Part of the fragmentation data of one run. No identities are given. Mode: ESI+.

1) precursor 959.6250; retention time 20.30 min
309.278, 1 | 677.371, 1 | 959.624, 100

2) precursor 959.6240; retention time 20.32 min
309.279, 1 | 677.370, 1 | 957.609, 2 | 959.626, 100

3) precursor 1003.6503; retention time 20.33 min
1001.634, 3 | 1003.651, 100

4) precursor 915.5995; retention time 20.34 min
913.589, 2 | 915.600, 100

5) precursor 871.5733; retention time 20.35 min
871.574, 100

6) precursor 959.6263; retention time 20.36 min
957.608, 4 | 959.625, 100

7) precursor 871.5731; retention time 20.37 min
869.554, 2 | 871.573, 100

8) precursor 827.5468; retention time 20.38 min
827.546, 100

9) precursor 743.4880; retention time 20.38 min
195.003, 100 | 460.211, 30

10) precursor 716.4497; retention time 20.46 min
93.070, 3 | 166.975, 5 | 434.193, 7 | 436.208, 4 | 456.240, 4 | 575.501, 18 | 576.505, 8 | 716.448, 100

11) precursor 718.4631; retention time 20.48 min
166.974, 10 | 181.986, 5 | 434.193, 6 | 436.212, 5 | 438.228, 7 | 456.237, 23 | 457.243, 5 | 575.502, 28 | 576.505, 9 | 577.515, 5 | 716.448, 100 | 718.461, 93

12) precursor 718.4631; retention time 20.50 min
166.974, 16 | 434.193, 7 | 436.209, 8 | 438.226, 3 | 456.238, 20 | 575.501, 20 | 576.505, 9 | 716.447, 81 | 718.462, 100

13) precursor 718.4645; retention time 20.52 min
166.975, 14 | 181.986, 3 | 434.195, 4 | 436.208, 10 | 438.229, 3 | 456.238, 10 | 457.241, 2 | 575.501, 13 | 576.507, 5 | 716.449, 54 | 718.463, 100

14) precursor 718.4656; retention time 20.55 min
166.975, 18 | 181.985, 3 | 434.195, 4 | 436.208, 8 | 438.228, 3 | 456.238, 8 | 575.502, 9 | 576.506, 6 | 716.449, 41 | 718.463, 100

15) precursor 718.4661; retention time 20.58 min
166.975, 15 | 181.986, 2 | 434.193, 3 | 436.209, 10 | 437.212, 2 | 438.227, 3 | 456.238, 9 | 575.502, 9 | 576.505, 4 | 716.448, 31 | 718.464, 100

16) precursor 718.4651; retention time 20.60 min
166.975, 13 | 181.986, 2 | 434.192, 2 | 436.210, 11 | 437.209, 2 | 438.229, 3 | 456.237, 9 | 457.240, 2 | 575.502, 6 | 576.506, 3 | 577.510, 2 | 716.448, 22 | 718.464, 100

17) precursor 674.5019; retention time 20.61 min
69.070, 4 | 83.086, 4 | 95.086, 5 | 138.022, 51 | 156.032, 78 | 158.028, 5 | 265.252, 17 | 266.256, 4 | 392.246, 86 | 393.250, 21 | 394.242, 6 | 410.257, 100 | 411.260, 25 | 412.260, 5

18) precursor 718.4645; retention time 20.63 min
166.975, 16 | 181.986, 2 | 434.193, 2 | 436.209, 9 | 437.211, 1 | 438.227, 2 | 456.238, 5 | 575.501, 6 | 576.503, 3 | 716.448, 17 | 718.464, 100

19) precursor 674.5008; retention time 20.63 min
69.070, 4 | 81.070, 3 | 95.086, 6 | 138.022, 61 | 156.032, 92 | 157.036, 4 | 158.028, 3 | 265.253, 11 | 392.246, 82 | 393.249, 15 | 394.247, 6 | 410.257, 100 | 411.259, 20 | 412.255, 5

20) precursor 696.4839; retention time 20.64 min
156.033, 5 | 178.014, 27 | 414.228, 31 | 415.233, 8 | 424.249, 11 | 430.222, 6 | 432.239, 100 | 433.243, 24 | 434.238, 5 | 442.258, 9 | 696.483, 26

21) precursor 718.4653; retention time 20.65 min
166.975, 17 | 168.972, 1 | 181.986, 3 | 434.194, 1 | 436.210, 9 | 437.214, 1 | 438.226, 1 | 456.238, 5 | 575.502, 6 | 576.505, 3 | 716.448, 13 | 718.464, 100

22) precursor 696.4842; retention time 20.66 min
138.022, 5 | 160.003, 7 | 178.014, 26 | 414.228, 34 | 415.232, 7 | 424.248, 10 | 430.222, 6 | 432.239, 100 | 433.242, 27 | 434.238, 6 | 442.260, 14 | 696.482, 24

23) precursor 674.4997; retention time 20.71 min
69.070, 5 | 81.070, 4 | 83.085, 5 | 95.086, 4 | 138.022, 64 | 156.032, 83 | 157.035, 4 | 265.252, 13 | 392.246, 87 | 393.249, 18 | 394.245, 4 | 410.256, 100 | 411.260, 20 | 412.256, 6

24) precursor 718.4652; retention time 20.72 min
166.975, 17 | 181.985, 2 | 436.208, 8 | 437.213, 2 | 456.237, 3 | 575.502, 6 | 576.505, 3 | 716.447, 9 | 718.463, 100

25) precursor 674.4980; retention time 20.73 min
69.070, 5 | 79.054, 3 | 81.069, 4 | 95.086, 6 | 138.022, 57 | 156.032, 93 | 158.029, 5 | 265.252, 15 | 392.246, 87 | 393.249, 18 | 394.245, 4 | 410.257, 100 | 411.259, 24 | 412.259, 5

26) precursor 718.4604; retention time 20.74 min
166.975, 19 | 181.986, 2 | 436.210, 11 | 437.211, 1 | 456.238, 2 | 575.502, 5 | 576.505, 2 | 716.449, 7 | 718.464, 100

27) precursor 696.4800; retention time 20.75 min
160.004, 5 | 178.014, 21 | 414.228, 31 | 415.230, 9 | 424.250, 14 | 432.238, 100 | 433.242, 19 | 434.239, 8 | 442.260, 8 | 696.482, 28

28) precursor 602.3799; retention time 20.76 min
283.262, 3 | 602.380, 100

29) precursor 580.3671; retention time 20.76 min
199.132, 2 | 580.367, 100

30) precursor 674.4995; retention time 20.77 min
67.054, 3 | 69.070, 5 | 95.085, 4 | 138.022, 55 | 156.032, 91 | 157.035, 4 | 265.252, 14 | 392.246, 78 | 393.249, 20 | 394.249, 3 | 410.256, 100 | 411.259, 20 | 412.256, 4 | 436.271, 3

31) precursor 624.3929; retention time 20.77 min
623.884, 9 | 624.393, 100

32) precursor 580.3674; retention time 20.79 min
579.858, 5 | 580.367, 100

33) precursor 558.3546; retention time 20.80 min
557.844, 3 | 558.354, 100

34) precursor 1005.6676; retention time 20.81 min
1004.646, 4 | 1005.667, 100

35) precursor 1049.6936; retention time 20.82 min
793.451, 3 | 1049.693, 100

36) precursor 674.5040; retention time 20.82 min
81.070, 4 | 83.085, 4 | 95.086, 5 | 138.022, 55 | 156.032, 88 | 265.253, 15 | 392.246, 79 | 393.250, 17 | 394.244, 5 | 410.257, 100 | 411.260, 23 | 412.257, 6 | 672.439, 5 | 672.941, 5

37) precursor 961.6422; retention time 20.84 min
960.623, 5 | 961.641, 100

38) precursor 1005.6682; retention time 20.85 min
1004.647, 10 | 1005.667, 100

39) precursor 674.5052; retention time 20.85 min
69.070, 4 | 81.070, 3 | 138.022, 63 | 156.033, 89 | 158.028, 4 | 265.252, 16 | 392.246, 83 | 393.249, 17 | 394.249, 5 | 410.257, 100 | 411.260, 23 | 412.256, 4 | 672.442, 15 | 672.943, 13

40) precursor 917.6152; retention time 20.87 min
916.597, 4 | 917.614, 100

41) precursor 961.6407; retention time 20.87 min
960.619, 10 | 961.640, 100

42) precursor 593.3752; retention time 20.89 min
199.132, 2 | 309.280, 2 | 593.375, 100

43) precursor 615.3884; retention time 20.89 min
199.133, 2 | 309.280, 2 | 615.389, 100

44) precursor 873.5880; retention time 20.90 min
872.568, 4 | 873.589, 100

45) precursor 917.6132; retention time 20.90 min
916.594, 10 | 917.615, 100

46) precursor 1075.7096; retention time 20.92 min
793.452, 3 | 794.459, 1 | 903.602, 2 | 904.601, 2 | 1075.709, 100

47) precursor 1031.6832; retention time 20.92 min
749.429, 2 | 1031.683, 100

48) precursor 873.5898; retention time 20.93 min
872.571, 9 | 873.589, 100

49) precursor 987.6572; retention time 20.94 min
987.657, 100

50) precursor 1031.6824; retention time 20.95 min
1031.681, 100

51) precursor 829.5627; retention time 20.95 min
755.592, 3 | 829.562, 100

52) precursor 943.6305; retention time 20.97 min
943.633, 100

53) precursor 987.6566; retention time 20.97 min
987.657, 100

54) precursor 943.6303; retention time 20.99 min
943.630, 100

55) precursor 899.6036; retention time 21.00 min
899.604, 100

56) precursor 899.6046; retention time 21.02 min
899.604, 100

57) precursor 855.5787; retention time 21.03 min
166.975, 3 | 718.465, 7 | 719.468, 4 | 720.467, 2 | 855.580, 100

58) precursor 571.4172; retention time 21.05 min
571.363, 4 | 571.417, 100 | 571.862, 2

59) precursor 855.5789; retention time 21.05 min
166.974, 3 | 718.464, 9 | 719.469, 4 | 855.578, 100

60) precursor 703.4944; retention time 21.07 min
70.065, 3 | 115.086, 3 | 405.347, 3 | 423.358, 2 | 701.477, 1 | 701.945, 1 | 703.495, 100

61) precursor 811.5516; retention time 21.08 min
84.081, 4 | 95.085, 3 | 120.966, 3 | 182.058, 8 | 204.039, 7 | 240.099, 8 | 575.502, 10 | 752.516, 11 | 753.521, 9 | 754.523, 3 | 811.551, 100

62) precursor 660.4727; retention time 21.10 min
659.470, 100 | 660.473, 42

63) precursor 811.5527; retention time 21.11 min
182.058, 13 | 204.040, 10 | 240.100, 15 | 575.503, 9 | 752.520, 24 | 753.519, 10 | 754.527, 5 | 811.552, 100

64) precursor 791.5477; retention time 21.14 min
70.065, 1 | 182.057, 2 | 240.100, 2 | 507.275, 1 | 550.490, 1 | 731.627, 1 | 789.532, 1 | 791.547, 100

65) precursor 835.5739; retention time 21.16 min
551.303, 1 | 778.532, 1 | 833.556, 2 | 835.573, 100

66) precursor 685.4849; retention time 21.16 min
608.879, 2 | 621.387, 4 | 621.888, 3 | 683.430, 3 | 683.932, 3 | 685.484, 100

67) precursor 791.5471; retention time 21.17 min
182.057, 1 | 240.099, 1 | 507.276, 1 | 550.489, 1 | 731.628, 1 | 789.531, 1 | 791.547, 100

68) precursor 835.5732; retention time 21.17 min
551.302, 1 | 778.534, 1 | 833.558, 1 | 835.573, 100

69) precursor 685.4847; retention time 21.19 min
621.390, 6 | 621.891, 4 | 683.435, 4 | 685.485, 100

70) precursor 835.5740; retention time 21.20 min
551.301, 1 | 833.556, 1 | 835.573, 100

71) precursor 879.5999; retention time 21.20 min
595.328, 1 | 877.581, 1 | 879.599, 100

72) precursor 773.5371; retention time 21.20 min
195.003, 2 | 773.536, 100

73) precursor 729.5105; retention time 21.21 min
729.510, 100

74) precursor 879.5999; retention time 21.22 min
595.327, 1 | 877.587, 1 | 879.600, 100

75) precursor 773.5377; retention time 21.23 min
195.004, 2 | 773.537, 100

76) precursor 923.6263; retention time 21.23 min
166.975, 1 | 639.354, 2 | 718.463, 1 | 719.463, 1 | 921.608, 1 | 923.625, 100

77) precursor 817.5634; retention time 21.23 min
182.058, 1 | 240.098, 1 | 817.563, 100

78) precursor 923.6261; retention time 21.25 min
639.355, 1 | 718.461, 1 | 921.608, 1 | 923.626, 100

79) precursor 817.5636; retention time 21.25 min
182.057, 1 | 240.100, 2 | 507.277, 2 | 817.563, 100

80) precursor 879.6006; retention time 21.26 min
595.328, 1 | 744.481, 1 | 877.574, 3 | 879.599, 100

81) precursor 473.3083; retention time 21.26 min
473.308, 100 | 473.346, 4

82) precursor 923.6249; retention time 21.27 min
166.975, 1 | 639.354, 2 | 640.355, 1 | 718.463, 1 | 921.606, 2 | 923.626, 100

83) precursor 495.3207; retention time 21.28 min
311.293, 1 | 495.321, 100

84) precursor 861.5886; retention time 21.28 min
551.303, 1 | 861.591, 100

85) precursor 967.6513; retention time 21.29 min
683.382, 1 | 684.384, 1 | 965.633, 1 | 967.653, 100

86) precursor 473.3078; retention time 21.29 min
473.307, 100 | 473.344, 8

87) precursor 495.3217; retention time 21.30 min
311.295, 1 | 495.321, 100

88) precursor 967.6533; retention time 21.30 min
683.383, 2 | 965.630, 1 | 967.652, 100

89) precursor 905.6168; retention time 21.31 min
905.615, 100

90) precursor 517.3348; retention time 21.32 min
311.293, 1 | 517.334, 100

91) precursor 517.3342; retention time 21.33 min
311.294, 1 | 517.335, 100

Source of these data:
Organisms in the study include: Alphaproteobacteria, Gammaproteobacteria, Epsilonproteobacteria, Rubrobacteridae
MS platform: maXis
Study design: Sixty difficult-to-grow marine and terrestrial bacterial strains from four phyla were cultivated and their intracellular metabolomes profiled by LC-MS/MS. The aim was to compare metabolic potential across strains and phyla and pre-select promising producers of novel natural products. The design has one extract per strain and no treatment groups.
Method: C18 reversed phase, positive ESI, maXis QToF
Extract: acetone extract of biomass
Material: bacterial cells
Dataset: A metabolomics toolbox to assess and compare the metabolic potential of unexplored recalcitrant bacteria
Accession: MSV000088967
